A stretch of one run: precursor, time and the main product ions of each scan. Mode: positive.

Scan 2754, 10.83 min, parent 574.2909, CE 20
574.2949/999

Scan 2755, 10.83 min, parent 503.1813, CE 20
203.0499/879
263.0829/999

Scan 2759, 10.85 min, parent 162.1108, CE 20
162.1115/999

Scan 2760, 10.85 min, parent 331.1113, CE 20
331.1107/999

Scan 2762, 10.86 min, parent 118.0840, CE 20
118.0864/999

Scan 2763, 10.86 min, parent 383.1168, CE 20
203.0509/999

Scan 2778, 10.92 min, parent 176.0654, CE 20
118.0854/999
176.0642/218

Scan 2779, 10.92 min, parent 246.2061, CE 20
246.2060/999

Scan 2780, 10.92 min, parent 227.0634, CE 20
170.0901/999

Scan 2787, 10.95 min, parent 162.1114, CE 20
102.0918/528
162.1104/999

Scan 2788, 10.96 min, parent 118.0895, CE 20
118.0862/999

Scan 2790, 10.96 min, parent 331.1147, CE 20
331.1100/999

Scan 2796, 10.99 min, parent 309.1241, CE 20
81.0334/157
84.0447/249
97.0283/587
114.0546/115
130.0485/790
142.0467/104
147.0743/123
162.0533/99
192.0642/148
208.0586/308
225.0858/474
238.0740/120
256.0807/114
273.1086/999
274.1130/98
291.1199/790

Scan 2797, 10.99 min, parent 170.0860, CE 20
83.0602/228
96.0682/276
97.0766/119
109.0764/208
124.0861/999

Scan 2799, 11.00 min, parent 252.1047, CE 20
216.0861/519
234.0963/999

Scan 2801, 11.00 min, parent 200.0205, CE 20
98.9758/744
101.0085/999
119.0178/853
159.0479/496

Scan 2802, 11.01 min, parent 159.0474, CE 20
98.9756/999

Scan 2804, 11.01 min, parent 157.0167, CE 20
98.9753/999
116.9856/473

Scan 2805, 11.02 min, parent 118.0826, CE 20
118.0846/999

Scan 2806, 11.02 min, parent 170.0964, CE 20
83.0603/262
96.0686/132
109.0758/204
124.0861/999
125.0887/138

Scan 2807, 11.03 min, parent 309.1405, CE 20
81.0336/164
84.0454/133
97.0286/484
114.0549/115
130.0487/772
142.0489/97
147.0750/149
162.0521/118
208.0593/312
225.0864/532
238.0690/140
256.0808/153
273.1078/999
274.1090/98
291.1193/635

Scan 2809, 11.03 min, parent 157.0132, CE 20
98.9752/999
116.9846/289

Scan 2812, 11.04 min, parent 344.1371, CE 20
326.1257/999

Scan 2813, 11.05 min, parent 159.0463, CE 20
98.9756/999

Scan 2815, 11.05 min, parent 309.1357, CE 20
81.0335/218
84.0439/175
97.0285/609
130.0483/793
142.0478/109
147.0757/110
192.0632/94
208.0588/299
225.0862/366
238.0720/97
256.0815/141
273.1089/999
274.1098/106
291.1184/607

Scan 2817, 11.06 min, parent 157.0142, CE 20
98.9758/999
110.0723/322
116.9850/285

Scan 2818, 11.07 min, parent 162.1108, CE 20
162.1105/999

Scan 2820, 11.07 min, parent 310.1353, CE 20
81.0340/197
84.0449/158
97.0284/644
130.0490/873
192.0651/121
208.0584/399
225.0852/556
256.0824/162
273.1076/999
274.1098/118
291.1185/756

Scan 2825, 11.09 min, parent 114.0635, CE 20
70.0654/999

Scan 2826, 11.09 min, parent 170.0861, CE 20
83.0604/187
96.0692/118
109.0766/237
124.0858/999
170.0895/175

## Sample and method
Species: Homo sapiens
Instrument: Bruker Impact II QqTOF
Method: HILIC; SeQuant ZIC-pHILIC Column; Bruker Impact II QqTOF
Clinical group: compensated NAFLD-related cirrhosis
Material: serum
Sample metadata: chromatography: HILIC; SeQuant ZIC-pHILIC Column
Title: Cirrhosis-related metabolomics study
Repository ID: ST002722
